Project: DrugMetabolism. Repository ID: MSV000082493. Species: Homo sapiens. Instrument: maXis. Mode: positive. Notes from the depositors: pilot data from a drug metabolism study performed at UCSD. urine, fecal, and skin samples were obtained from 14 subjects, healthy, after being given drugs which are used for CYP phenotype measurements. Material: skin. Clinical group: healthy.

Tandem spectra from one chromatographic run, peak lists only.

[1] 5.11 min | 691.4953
691.4961  999
689.4600  66
689.4308  62
451.2663  60
688.4680  33
227.1225  29
452.2651  18
369.2923  17
688.4026  14
675.3610  14
337.1045  13
353.2197  12
191.1802  11
217.1021  11
317.1924  11
415.2155  11
677.4846  11
687.4934  10
689.0064  10
325.2477  9
594.3539  9
243.1206  9
607.3913  9
318.2007  9
507.3790  9
688.5499  9
123.1144  8
245.1887  8
281.1727  8
651.0153  8
149.0498  7
293.2124  7
339.2520  7
508.3049  7
193.1218  7
243.0213  7

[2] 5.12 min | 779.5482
779.5497  999
777.5270  48
451.2684  44
777.4993  40
776.5235  36
776.4650  34
355.2771  22
463.3496  21
775.4963  21
365.1356  19
452.2666  18
775.6022  18
369.2938  17
775.6544  16
777.7966  15
309.2018  15
777.9487  15
776.2559  14
222.1435  13
776.2967  11
589.3508  11
711.0350  11
273.2490  10
568.1000  10
477.3417  10
760.4942  10
353.2303  10
243.1498  9
280.0921  9
631.3931  9
759.4122  9
127.1081  9
191.1147  9
269.1382  9
342.1769  9
382.3135  9

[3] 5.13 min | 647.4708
647.4694  999
337.1046  154
645.4016  44
645.4443  43
644.4388  37
644.2635  20
644.9573  16
338.1162  11
644.5250  11
133.0858  10
189.1133  10
301.1665  10
628.4373  10
190.0437  10
144.0789  9
466.3854  9
168.1007  9
423.2857  9
383.2503  8
527.2975  8
631.6634  8
431.2327  8
211.0930  8
573.3676  8
602.9951  8
89.0536  8
515.1047  8
545.3458  8
645.8915  8
431.2938  7
121.0952  7
539.2534  7
556.8628  7
167.1052  7
188.1064  7
627.3791  7

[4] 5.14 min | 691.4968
691.4960  999
689.4733  37
689.4363  24
688.4648  20
688.4070  15
689.3845  13
687.4405  13
689.7570  11
492.4084  11
261.1142  9
355.2339  8
271.1626  7
415.2448  7
511.4183  7
237.1147  6
363.1862  6
510.4342  6
678.4745  6
687.5331  6
689.1133  6
249.1817  6
507.3688  6
451.2679  5
163.1239  5
512.4084  5
350.2640  5
365.1643  5
375.2392  5
392.3577  5
491.2644  5
631.3019  5
671.4399  5

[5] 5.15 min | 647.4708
647.4693  999
337.1061  102
645.4402  38
644.4401  29
644.5051  13
123.0771  11
133.0837  10
440.3630  9
338.1015  8
343.2327  7
429.2608  7
629.3846  7
645.2239  7
484.4002  7
644.9190  6
313.2526  6
645.3722  6
488.3882  6
207.1080  6
440.1423  6
631.4501  6
645.9316  6
124.0792  5
268.9854  5
150.1352  5

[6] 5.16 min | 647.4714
647.4703  999
337.1036  101
645.4499  32
645.3973  27
644.4435  16
644.3653  13
459.3859  10
173.0773  7
133.0844  6
114.0609  6
335.1748  5
627.4211  5
644.8632  5

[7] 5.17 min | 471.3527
453.3369  999
454.3388  283
425.3416  223
383.3327  122
469.3340  121
426.3430  55
455.3445  55
433.3658  47
384.3289  41
437.3473  40
451.3194  39
209.1877  37
423.3318  31
424.3244  31
259.2007  29
367.2958  28
325.2100  27
347.2707  27
163.1479  26
468.3419  25
189.1328  23
408.3334  23
245.1564  23
353.2688  23
365.3234  22
213.1643  21
407.3271  21
213.1204  20
339.2752  20

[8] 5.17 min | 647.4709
647.4707  999
337.1050  137
644.4412  49
645.3987  37
645.4567  25
338.1133  12
645.0628  11
195.0967  10
439.3429  8
644.9341  8
329.2039  8
457.3792  8
644.5168  7
307.1541  7
645.5822  7
645.9032  7
221.1130  6
408.1375  6
89.0594  6
483.4112  6
134.0840  6
235.0888  6
356.2700  6
445.4013  6
264.9951  5
338.1608  5
492.7497  5
507.3523  5
99.0765  5
157.1150  5
564.4355  5

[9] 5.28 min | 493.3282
493.3289  999
450.3082  70
295.2254  69
491.3628  58
277.2147  50
413.3322  49
441.2101  41
195.1359  36
85.0993  34
467.3021  34
449.3165  32
349.1984  32
283.1695  31
490.8719  31
419.3472  30
162.1347  25
231.1989  25
95.0792  24
490.3530  24
171.0865  23
491.2409  23
477.3869  22
296.2298  22
177.0974  21
271.1714  21
490.7985  21
191.1039  20
389.3048  20
491.2849  20
443.3850  20
212.1058  19
204.1253  18
221.1129  18
413.2802  18
383.3252  18
490.3109  18

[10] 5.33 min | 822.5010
822.5037  999
820.8471  214
820.5080  210
819.5021  150
311.2940  132
365.1388  109
369.2994  104
370.3014  103
819.5913  65
133.0834  63
177.1179  63
480.2735  63
283.2619  58
818.4795  56
366.1394  51
481.2712  50
820.0148  47
243.1191  46
479.2554  45
227.1259  44
820.5979  44
413.3786  43
798.9366  38
479.3284  36
184.1018  35
482.3028  35
232.1422  33
694.3505  33
533.2463  32
542.2960  32
804.6520  32

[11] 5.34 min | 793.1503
793.1489  999
311.2954  168
791.4966  167
337.1026  90
791.1651  85
789.5108  80
790.5522  53
177.1096  30
89.0559  26
343.2141  25
790.4835  24
199.1261  20
788.6720  20
133.0821  18
365.1357  17
709.6299  17
144.0752  17
297.2808  17
791.2226  17
369.2919  16
786.1598  16
312.2922  15
449.3170  15
479.2759  15
631.4351  15
283.2602  15
370.2887  14

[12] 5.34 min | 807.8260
807.8264  999
804.5148  392
805.5583  310
805.5205  307
806.1727  243
805.0162  217
803.5068  161
311.2954  156
805.8492  146
463.3170  115
133.0814  70
491.3134  53
464.3287  52
337.1004  50
239.7574  46
277.2173  46
493.3358  45
785.8260  44
210.1224  43
124.0721  43
778.7988  43
177.1087  41
365.1370  41
806.0010  41
298.6909  39
505.4199  37
804.4028  37
232.1386  37
184.0666  34
791.5449  34
276.1554  33
778.4713  33
805.1808  33

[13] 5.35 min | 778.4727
778.4746  999
311.2922  138
776.8224  115
463.3186  108
776.4903  104
775.5214  76
365.1309  67
254.1445  44
776.5500  42
774.5170  41
312.3000  40
133.0827  38
337.1085  36
283.2629  35
144.0700  35
265.1656  32
369.2960  32
465.2716  31
678.2898  30
464.2914  29
775.5823  29
479.2485  25
463.2437  24
272.8301  23
435.2121  23
312.2752  22
221.1424  22
774.4354  22
377.2100  21

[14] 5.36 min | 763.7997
763.7988  999
762.1494  146
311.2937  119
761.8161  88
761.5324  75
760.4872  74
312.2989  41
337.1097  35
89.0557  33
177.1093  23
254.1416  20
595.3281  16
133.0830  15
365.2647  15
276.1531  15
760.9873  15
188.0970  14
760.4316  13
221.1492  12
761.3649  12
748.7750  12
759.4799  12
734.4668  12
729.5839  11
365.1412  11
621.3963  11

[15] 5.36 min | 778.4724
778.4756  999
776.4872  180
311.2957  171
776.8292  145
337.1031  99
775.5159  92
89.0575  57
133.0812  46
177.1097  44
463.3114  36
166.0872  32
464.3245  29
144.0777  28
365.1346  28
421.2527  27
117.0876  26
775.9790  26
774.4854  25
774.5515  24
435.2574  23
199.0924  22
233.1761  21
231.1008  20
325.2693  19
331.1762  19
169.1906  19

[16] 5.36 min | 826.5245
826.5217  999
824.0482  92
824.5410  71
823.1787  63
822.8370  58
823.4989  55
824.9793  47
133.0809  44
823.5714  37
509.3598  35
365.1361  34
822.5525  33
473.3571  32
822.4933  32
808.5816  29
822.6020  27
442.3701  25
184.0705  25
225.2664  25
227.1299  25
477.3824  23
778.4756  23
177.1142  22
765.4371  22
188.1022  22
504.3537  22
445.2418  21
482.2998  21
636.4243  21
337.1100  20
674.5068  20
823.4307  20
183.2092  20
351.3055  20
422.3671  20
743.9357  20

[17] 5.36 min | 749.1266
749.1237  999
311.2938  160
747.5111  106
747.4679  95
747.1356  58
746.4823  47
133.0819  43
337.1093  34
312.2973  31
745.5010  31
365.1342  26
377.2039  26
232.1274  26
89.0569  24
177.1062  24
166.0896  20
190.1229  20
435.2218  19
734.1292  17
254.1415  17
300.2252  16
336.8875  16
338.1105  16
151.1112  15
712.1566  15
298.1926  15
529.2887  15

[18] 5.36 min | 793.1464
793.1555  999
337.1051  239
789.5533  229
789.4653  198
790.5186  194
791.4880  186
791.5586  143
311.2906  134
133.0839  129
232.1279  121
365.1330  121
475.3169  121
791.1528  115
211.1009  100
177.1071  96
772.4221  84
790.8083  81
764.1342  78
144.0704  76
367.3334  75
749.4691  75
432.3130  73
743.2283  70
749.1257  65
184.0910  64
567.3351  64
686.9070  62
261.1268  61
483.3141  61
391.3404  57
477.3007  57
507.3424  54
585.8089  54
689.4410  54
117.0884  53
166.0895  53

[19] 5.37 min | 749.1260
749.1246  999
311.2942  150
747.4738  137
747.1409  118
745.4954  34
312.2954  25
435.2219  25
144.0738  25
337.1064  24
177.1172  23
745.5492  22
166.0885  18
89.0535  17
188.1059  17
210.1147  16
746.5166  16
742.1326  16
221.1146  15
747.5868  15
146.0896  15
435.1923  14
321.2357  14
127.1115  14
377.2113  13
745.4133  13
254.1452  13
462.2722  12
745.8331  12
721.1905  12
715.8052  11

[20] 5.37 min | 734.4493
734.4477  999
311.2947  152
732.7930  116
731.4866  66
732.4646  61
312.2948  60
89.0552  31
574.4639  30
556.4583  26
166.0896  24
732.7388  23
210.1176  20
557.4564  19
107.0715  19
337.1045  19
338.1079  19
311.2488  17
727.4785  17
507.2751  13
557.3567  13
343.2517  13
731.7676  13
409.2758  13
551.3089  13
309.1913  13
365.1420  12
407.2183  12

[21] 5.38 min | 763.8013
760.4886  999
763.7995  985
760.9891  867
761.4933  483
761.9995  181
311.2974  166
762.1472  115
761.8225  113
177.1101  64
337.1141  56
221.1374  48
756.8009  43
762.0555  39
365.1665  39
705.0961  35
199.1226  34
748.8357  34
341.2047  30
343.2673  29
352.6651  28
427.2809  28
739.7659  28
726.6401  27
760.6452  27
756.4716  27
760.3945  27
208.0925  26
760.2935  26
467.3096  25

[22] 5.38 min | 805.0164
805.0128  999
802.5336  238
283.2622  76
801.5683  76
801.5083  67
802.0218  65
803.0402  60
749.4557  58
749.1216  57
365.1333  56
463.3323  48
801.9825  48
802.5994  47
485.3501  46
772.0064  43
311.2991  40
481.3804  38
337.1051  36
483.8133  35
801.4554  35
344.7593  33
755.3992  33
802.4457  33
354.2373  31
334.2043  30
177.1108  30
720.4471  30
802.8819  29
291.2086  28
133.0813  27
309.6931  27
375.7850  27
783.5803  27
112.1169  26
365.2025  26
251.1868  26

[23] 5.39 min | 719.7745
719.7729  999
311.2939  123
717.5064  97
718.1204  93
717.7853  86
716.4753  59
717.4476  56
133.0824  38
716.9660  35
89.0547  31
312.3019  26
232.1375  23
117.0868  21
712.7761  18
387.2737  17
177.1105  16
221.1355  16
718.0150  14
254.1394  14
365.2568  12
716.1411  12
717.9072  12
712.1047  12
353.2049  12
717.9633  11
718.2686  11
199.1293  11
244.1622  11
188.1013  10

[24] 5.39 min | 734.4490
734.4468  999
311.2950  146
732.7950  113
732.4598  101
312.2965  94
732.5224  75
731.4814  72
574.4571  59
144.0729  57
89.0545  49
177.1071  36
337.1078  32
244.1614  27
421.2371  26
365.1330  24
575.4633  24
276.1586  23
232.1328  21
704.4531  21
210.1191  20
556.4676  20
578.8636  19
732.9250  19

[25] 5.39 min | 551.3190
551.3184  999
549.3033  84
549.3735  47
449.2518  34
451.2585  25
452.2733  15
495.2492  15
477.2491  13
533.3561  13
337.1043  12
298.3465  11
177.1102  11
548.3652  11
344.7487  10
133.0867  9
496.2625  9
137.1306  9
276.1516  9
291.2076  9
130.0537  9
269.1378  9
361.2740  8
385.1534  8
548.9144  8
478.2545  8
509.3298  8
201.1022  7
188.0240  7
285.2265  7
474.3188  7
175.1460  7
205.1409  7
312.2974  7
405.2608  7
87.0404  6
450.2440  6

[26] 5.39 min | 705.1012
705.0953  999
311.2938  148
703.4512  133
703.1093  76
365.1363  65
133.0839  47
702.4761  45
188.1039  36
366.1409  34
166.0899  30
701.4811  27
89.0546  25
337.1102  24
232.1281  23
254.1415  23
313.3061  23
137.1034  22
698.1047  20
265.1649  17
551.3162  17
210.1161  17
235.7915  16
312.2951  16
177.1120  15
233.1709  15
147.1121  14
108.0828  14
117.0898  13

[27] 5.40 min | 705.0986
705.0995  999
703.4493  164
311.2938  118
703.1149  100
365.1358  71
312.2942  42
177.1107  41
133.0838  28
188.0997  26
337.1049  24
702.9352  23
702.4653  21
175.0977  19
701.4652  19
702.4155  19
701.4205  18
89.0563  17
701.5162  17
175.1317  17
117.0860  16
702.7137  15
108.0814  15
291.2109  14
232.1236  14
366.1440  14
697.7793  14
166.0878  13
702.7911  13
343.2468  13
701.9373  12

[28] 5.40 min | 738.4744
738.4734  999
736.5128  125
735.4616  97
735.5204  96
734.7804  93
735.9937  85
734.4491  63
735.1171  54
337.1074  39
188.1007  23
365.1388  23
311.2925  22
133.0794  21
735.2230  16
322.2424  15
177.1091  15
199.1257  15
395.3176  14
690.4175  14
735.3920  13
645.4781  12
190.1133  12
221.1411  12
718.9293  12
448.2974  11
114.0679  11
283.2619  11
391.2254  11
736.9289  11
440.2941  10
426.3007  10
556.4468  10
705.4695  10
719.7722  10

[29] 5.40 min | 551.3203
551.3191  999
549.3032  128
549.3815  83
449.2507  62
548.3678  48
495.2670  23
493.2484  18
298.3463  17
478.2538  15
206.0791  14
184.0323  12
236.8147  12
171.1012  12
388.3558  11
85.0967  10
238.2028  10
450.2679  10
201.1597  10
281.1762  10
205.1790  9
474.3239  9
95.0808  9
127.0596  9
478.3473  9
413.2533  9
242.0867  8
295.1846  8
362.2268  8
518.4046  8
451.2973  8
461.2557  8
520.4098  8
239.2055  8
243.1160  8
272.2667  8
318.0828  8

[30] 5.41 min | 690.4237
690.4218  999
311.2929  177
688.4429  102
688.7721  99
687.4624  81
312.2963  40
133.0836  40
254.1388  37
177.1145  23
365.1437  20
199.1239  20
668.0934  20
188.1019  19
668.4222  19
146.0921  18
683.5828  15
80.0491  15
377.2091  15
161.1129  14
249.8132  14
221.1417  14
688.0837  14
294.8408  13
683.1004  13
144.0782  13
414.2309  12

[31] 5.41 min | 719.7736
716.4598  999
716.9625  677
717.4641  376
719.7740  151
717.9677  98
717.7785  23
89.0563  21
311.2945  20

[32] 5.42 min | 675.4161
675.4124  999
672.4337  349
672.9323  229
311.2958  172
365.1381  121
673.4404  97
673.4617  89
133.0828  61
673.7590  57
177.1127  52
89.0550  51
312.2964  49
337.1016  42
232.1255  29
671.4656  27
366.1518  27
221.1271  21
144.0717  19
155.0955  18
668.4203  18
421.2511  17
507.2858  16
175.0902  15
365.2659  15

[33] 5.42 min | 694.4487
694.4474  999
691.4959  172
690.7591  105
692.4934  93
691.9702  48
691.0927  46
691.4252  46
692.3759  34
690.4269  31
337.1086  30
177.1096  24
89.0541  22
683.4562  18
675.4088  18
311.2977  16
683.9681  14
692.9050  12
676.4118  10
675.7444  10
133.0810  9
659.4089  8
365.1381  8
525.3856  8
691.5776  8
395.2844  8
243.1724  7
677.4277  7
210.1108  7
691.3646  7

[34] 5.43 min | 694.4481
694.4479  999
691.4974  791
692.4978  388
691.9651  71
337.1009  69
690.7539  63
691.3694  43
166.0887  31
133.0827  30
692.4015  27
188.1023  23
691.0884  21
675.7335  20
683.9546  20
311.2965  18
676.0842  17
692.5850  16
283.2600  16

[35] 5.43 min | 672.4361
672.4351  999
669.9547  89
670.4546  47
311.2950  39
133.0849  35
177.1090  26
89.0544  25
669.4592  25
669.5203  21
669.3908  16
221.1326  13
668.9104  13
661.4375  12
651.6245  12
670.3757  12
634.6049  11
254.1440  11
166.0848  11
655.4736  10
283.2588  10
298.1716  9
87.0374  9
210.1192  9
459.2989  9
661.9401  9
312.3007  8
665.8530  8
646.7249  8
652.6249  8
670.8694  8
662.0069  8

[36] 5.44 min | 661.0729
661.0734  999
659.4213  201
311.2925  158
659.4628  141
232.1301  107
658.4100  92
659.0822  83
89.0549  77
210.1137  72
133.0806  69
166.0891  65
658.9106  64
312.2999  62
657.4540  57
144.0751  54
279.8202  47
337.0982  44
177.1147  43
643.4434  41
658.4641  38
188.0989  37
549.3102  35
313.3083  32
307.1861  31
239.1678  31
265.2528  31
421.2434  30
639.0708  30
654.0798  28

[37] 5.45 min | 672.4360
672.4345  999
669.9582  79
670.4543  79
89.0555  62
177.1100  53
133.0832  41
670.5137  36
669.5057  34
589.4189  32
669.4590  32
661.9492  30
670.3578  28
232.1304  23
188.0989  23
144.0781  21
670.8539  21
221.1310  19
617.0450  16
311.2878  16
127.1420  15
653.4632  15
459.2772  14
670.6142  14
661.4528  13
549.8512  12
166.0921  12
353.1922  12
155.1029  12
293.2106  12
210.1098  12
653.6143  12
225.1109  11
345.3336  11
628.4178  11

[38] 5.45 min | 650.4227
650.4207  999
647.4692  603
648.4705  296
337.1048  277
647.3413  236
648.3433  84
647.9412  44
338.1101  36
646.7316  29
177.1116  22
133.0847  21
311.2941  20
89.0544  17
647.0685  16
166.0887  14

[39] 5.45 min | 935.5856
935.5818  999
311.2937  117
933.5991  91
933.1080  58
931.6675  45
932.6669  39
931.5412  34
932.5464  30
312.2999  20
117.0862  16
249.1420  13
475.3392  12
535.3879  11
399.3591  11
133.0834  11
89.0554  10
553.3052  10
465.3531  10
933.7222  10
210.1249  9
457.3261  9
429.3309  9
903.5882  9
177.1063  9
443.3101  9
411.3417  8
499.3386  8
615.4489  8
628.7073  8
479.3241  8
712.4108  8
471.3459  8
479.2699  8
913.5721  8
507.3168  8
793.9573  8

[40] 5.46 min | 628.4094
628.4097  999
626.4325  61
625.9313  50
89.0559  39
133.0819  35
625.4808  32
545.4073  31
177.1102  24
617.4222  22
311.2992  17
166.0900  16
617.9171  15
546.4080  15
626.3342  14
115.0727  13
155.0943  13
117.0890  12
625.4213  11
254.1475  11
299.2413  10
188.1039  9
137.1033  9
232.1246  9
313.3087  9
175.1263  8
221.1345  7
439.3621  7
243.1489  7
312.2976  7
108.0835  7
421.2430  7
87.0396  7
625.0456  7
625.0208  6
415.2531  6
505.7939  6
